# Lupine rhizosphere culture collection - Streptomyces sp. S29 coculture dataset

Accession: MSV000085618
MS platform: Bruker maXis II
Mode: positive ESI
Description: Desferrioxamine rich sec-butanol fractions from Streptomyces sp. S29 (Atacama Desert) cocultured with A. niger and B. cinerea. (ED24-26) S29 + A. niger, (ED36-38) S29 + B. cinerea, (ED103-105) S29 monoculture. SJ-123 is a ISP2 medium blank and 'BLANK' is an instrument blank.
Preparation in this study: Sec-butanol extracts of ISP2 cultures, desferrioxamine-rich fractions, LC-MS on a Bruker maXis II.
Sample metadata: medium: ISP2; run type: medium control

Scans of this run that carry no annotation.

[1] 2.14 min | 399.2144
质荷比	相对强度
110.059	0.06
116.057	0.07
120.067	0.10
127.072	0.24
129.087	0.13
132.066	0.06
136.060	0.04
155.064	0.11
159.073	0.07
229.128	1.00
230.131	0.12
258.130	0.04
268.135	0.05
286.122	0.08
286.143	0.34
287.147	0.05
399.214	0.10

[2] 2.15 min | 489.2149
质荷比	相对强度
98.049	0.11
110.059	0.20
119.036	0.08
120.067	0.75
129.087	0.43
136.060	0.84
166.067	0.19
183.129	0.08
211.120	1.00
212.123	0.15
229.129	0.44
231.086	0.09
233.102	0.36
261.094	0.57
277.087	0.45
278.090	0.09
326.170	0.39
489.215	0.40

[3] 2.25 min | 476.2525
质荷比	相对强度
110.059	0.09
120.067	0.09
129.088	0.16
131.055	0.04
133.071	1.00
134.074	0.07
136.060	0.05
177.092	0.58
178.095	0.04
221.113	0.14
263.108	0.05
265.134	0.06
309.156	0.05
371.186	0.04
415.207	0.04
459.228	0.67
460.231	0.15
476.253	0.09

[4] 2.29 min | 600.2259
质荷比	相对强度
112.074	0.44
120.067	0.36
125.056	0.43
129.087	0.64
130.050	0.84
145.044	0.35
159.073	0.57
183.103	0.46
193.060	0.69
214.058	0.36
227.088	0.39
250.074	0.37
272.104	0.73
533.175	1.00
547.710	0.36
554.205	0.48
591.221	0.41
600.226	0.74

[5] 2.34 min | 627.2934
质荷比	相对强度
102.043	0.07
110.059	0.22
112.074	0.09
120.067	0.19
129.087	0.45
136.060	0.10
141.086	0.07
143.101	0.16
159.074	0.07
169.114	0.17
171.093	0.19
197.106	0.09
228.108	0.11
229.129	0.10
313.187	0.10
598.287	0.07
618.288	0.11
627.293	1.00

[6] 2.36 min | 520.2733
质荷比	相对强度
110.059	0.08
120.067	0.13
126.113	0.06
129.087	0.16
133.071	0.56
136.060	0.23
177.092	0.34
221.113	0.10
233.102	0.07
261.093	0.14
263.109	0.12
309.155	0.07
360.150	0.15
459.227	0.06
503.249	1.00
504.252	0.24
505.254	0.06
520.273	0.28

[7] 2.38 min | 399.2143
质荷比	相对强度
110.059	0.09
116.057	0.05
120.067	0.14
129.087	0.21
130.050	0.06
136.046	0.22
138.040	0.05
143.102	0.10
148.044	0.09
194.096	0.05
204.101	0.06
229.129	1.00
230.132	0.08
396.108	0.08
397.181	0.15
397.682	0.06

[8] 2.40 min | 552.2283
质荷比	相对强度
120.067	1.00
121.070	0.08
129.088	0.35
130.072	0.11
147.096	0.11
169.078	0.12
183.128	0.12
186.103	0.07
187.086	0.17
204.111	0.20
215.078	0.30
235.081	0.15
319.125	0.19
445.191	0.12
476.160	0.14
529.238	0.53
530.241	0.15
552.228	0.25

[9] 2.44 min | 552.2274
质荷比	相对强度
110.059	0.08
120.067	1.00
121.070	0.09
129.088	0.30
130.071	0.09
147.096	0.08
169.077	0.12
183.128	0.09
187.086	0.19
204.111	0.19
215.078	0.37
235.080	0.14
319.124	0.10
445.191	0.12
476.159	0.09
529.237	0.45
530.240	0.12
552.226	0.23

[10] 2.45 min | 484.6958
质荷比	相对强度
110.059	0.09
112.074	0.17
120.067	0.15
129.088	0.25
130.050	0.07
136.060	0.05
140.066	0.05
141.086	0.12
157.090	0.05
169.078	0.06
183.103	0.17
188.049	0.08
205.074	0.07
213.063	0.07
227.088	0.08
272.104	0.10
302.115	1.00
303.118	0.19

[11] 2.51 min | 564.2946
质荷比	相对强度
102.044	0.07
110.059	0.24
120.067	0.28
129.087	0.35
130.050	0.08
131.055	0.08
133.071	1.00
136.060	0.17
159.074	0.09
177.092	0.62
221.113	0.20
229.129	0.08
263.110	0.07
265.134	0.12
309.155	0.09
547.270	0.87
548.273	0.22
564.294	0.44

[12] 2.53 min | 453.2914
质荷比	相对强度
100.101	0.36
110.059	0.06
111.031	0.06
116.058	0.03
120.067	0.13
128.056	0.04
129.087	0.12
130.050	0.03
136.060	0.04
139.070	0.03
182.133	0.22
209.139	0.03
210.125	0.04
226.165	0.03
229.129	0.08
435.284	0.16
436.286	0.03
453.292	1.00

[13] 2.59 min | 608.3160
质荷比	相对强度
110.059	0.07
120.067	0.05
129.088	0.09
133.071	0.57
134.074	0.05
136.060	0.05
175.076	0.04
177.092	0.31
221.113	0.11
229.128	0.04
265.135	0.06
309.155	0.07
353.176	0.05
591.291	1.00
592.294	0.30
593.296	0.06
608.316	0.86

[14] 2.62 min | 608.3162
质荷比	相对强度
102.043	0.11
103.027	0.09
110.058	0.25
115.074	0.11
116.057	0.09
120.067	0.38
129.087	0.50
130.050	0.15
133.070	0.90
136.060	0.29
177.092	0.43
221.113	0.17
229.128	0.10
309.155	0.11
591.290	1.00
592.294	0.25
593.296	0.08
608.315	0.91

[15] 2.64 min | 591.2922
质荷比	相对强度
110.059	0.53
116.057	0.21
120.067	0.89
129.087	0.98
130.051	0.20
133.071	1.00
136.060	0.33
159.074	0.29
177.092	0.64
201.100	0.16
215.114	0.15
229.091	0.15
229.129	0.24
263.109	0.25
588.238	0.20
588.343	0.46
589.344	0.17
591.291	0.23

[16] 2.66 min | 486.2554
质荷比	相对强度
110.059	0.14
116.058	0.07
120.067	0.20
129.087	1.00
130.050	0.12
136.060	0.06
147.096	0.06
151.069	0.06
159.074	0.07
246.152	0.09
263.109	0.07
285.099	0.06
302.115	0.11
427.721	0.06
477.251	0.79
477.752	0.45
478.254	0.12
486.255	0.42

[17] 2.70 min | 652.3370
质荷比	相对强度
110.059	0.06
120.067	0.11
129.087	0.16
133.071	0.67
136.060	0.05
175.077	0.05
177.091	0.35
178.094	0.04
221.113	0.12
265.135	0.07
309.155	0.08
353.177	0.05
635.313	0.78
636.316	0.23
637.317	0.06
647.767	0.07
648.267	0.06
652.338	1.00

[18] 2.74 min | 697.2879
质荷比	相对强度
110.059	0.03
120.067	0.04
129.087	0.06
141.086	0.31
169.078	0.50
170.081	0.04
186.066	0.03
188.049	0.04
200.116	0.03
205.073	0.03
283.107	0.23
284.110	0.02
302.115	0.15
303.118	0.03
368.187	0.06
396.178	0.22
397.181	0.04
697.287	1.00

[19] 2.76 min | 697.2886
质荷比	相对强度
110.059	0.07
120.067	0.11
129.088	0.16
133.071	0.16
136.061	0.06
141.086	0.25
169.078	0.43
170.080	0.06
177.091	0.06
283.107	0.20
302.115	0.11
309.156	0.07
396.179	0.24
397.183	0.05
679.334	0.92
680.337	0.30
681.340	0.08
697.288	1.00

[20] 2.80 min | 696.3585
质荷比	相对强度
110.059	0.07
120.067	0.10
129.087	0.14
131.056	0.04
133.071	0.32
136.060	0.07
141.086	0.10
169.078	0.17
177.092	0.18
221.113	0.05
265.135	0.04
283.107	0.06
302.116	0.04
396.178	0.08
679.334	0.55
680.337	0.15
681.339	0.04
696.358	1.00

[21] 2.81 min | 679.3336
质荷比	相对强度
110.059	0.46
120.067	0.66
129.088	0.97
133.071	1.00
136.060	0.35
143.102	0.15
159.073	0.27
166.067	0.18
177.092	0.64
201.101	0.16
221.114	0.22
229.128	0.16
265.133	0.16
675.273	0.21
676.326	0.56
677.266	0.24
677.328	0.20
679.332	0.54

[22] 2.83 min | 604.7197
质荷比	相对强度
110.059	0.05
112.074	0.06
115.074	0.07
120.067	0.07
129.087	0.10
159.073	0.04
188.049	0.06
205.074	0.04
241.054	0.05
302.115	1.00
303.119	0.15
306.110	0.09
397.138	0.06
415.186	0.05
440.174	0.09
454.165	0.08
454.666	0.05
512.151	0.08

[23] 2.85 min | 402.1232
质荷比	相对强度
102.936	0.20
113.963	0.37
115.942	0.23
118.929	0.12
126.969	0.11
127.977	0.20
128.949	0.20
129.956	0.11
144.064	0.10
165.017	0.22
211.017	0.16
228.018	0.12
229.026	0.67
247.035	0.60
354.108	0.10
372.117	0.23
384.115	0.13
402.124	1.00

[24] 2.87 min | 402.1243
质荷比	相对强度
102.936	0.29
110.059	0.14
113.963	0.39
115.943	0.20
127.977	0.22
128.948	0.23
129.956	0.17
144.065	0.14
165.017	0.27
211.017	0.27
228.019	0.21
229.026	0.96
247.034	1.00
248.037	0.14
354.108	0.13
372.116	0.24
384.115	0.19
402.124	0.97

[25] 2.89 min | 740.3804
质荷比	相对强度
110.059	0.12
120.068	0.05
129.088	0.15
130.051	0.04
131.056	0.03
132.065	0.03
133.071	0.22
136.060	0.07
155.063	0.04
177.092	0.08
187.086	0.06
221.112	0.04
229.128	0.05
723.355	0.38
724.359	0.13
725.359	0.04
738.294	0.03
740.379	1.00

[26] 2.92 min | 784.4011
质荷比	相对强度
102.043	0.02
110.059	0.04
120.067	0.04
129.087	0.07
133.071	0.09
136.060	0.03
177.092	0.03
309.155	0.03
353.177	0.03
767.376	0.39
768.381	0.13
769.384	0.03
784.401	1.00

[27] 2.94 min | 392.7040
质荷比	相对强度
102.056	0.16
120.067	0.05
124.066	0.12
131.055	0.06
133.071	1.00
134.074	0.05
144.061	0.07
146.077	0.05
149.006	0.14
155.081	0.09
166.071	0.05
177.092	0.38
221.113	0.07

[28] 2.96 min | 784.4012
质荷比	相对强度
110.059	0.03
120.068	0.05
129.088	0.21
133.071	0.20
136.060	0.07
169.113	0.02
177.092	0.07
213.099	0.02
221.113	0.03
265.135	0.02
767.376	0.32
768.380	0.13
769.380	0.03
779.321	0.02
780.283	0.02
782.341	0.02
782.388	0.03
784.400	1.00

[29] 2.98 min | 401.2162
质荷比	相对强度
103.027	0.29
107.074	0.11
110.059	0.18
120.067	0.24
129.088	0.19
130.050	0.17
132.087	0.13
133.071	1.00
134.073	0.10
136.047	0.19
144.061	0.19
146.042	0.12
160.057	0.17
166.068	0.12
170.040	0.21
177.092	0.35
221.113	0.12
384.077	0.19

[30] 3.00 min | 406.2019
质荷比	相对强度
102.056	0.23
120.067	0.08
124.067	0.16
131.055	0.05
133.071	1.00
134.074	0.07
146.078	0.06
155.082	0.09
177.092	0.26
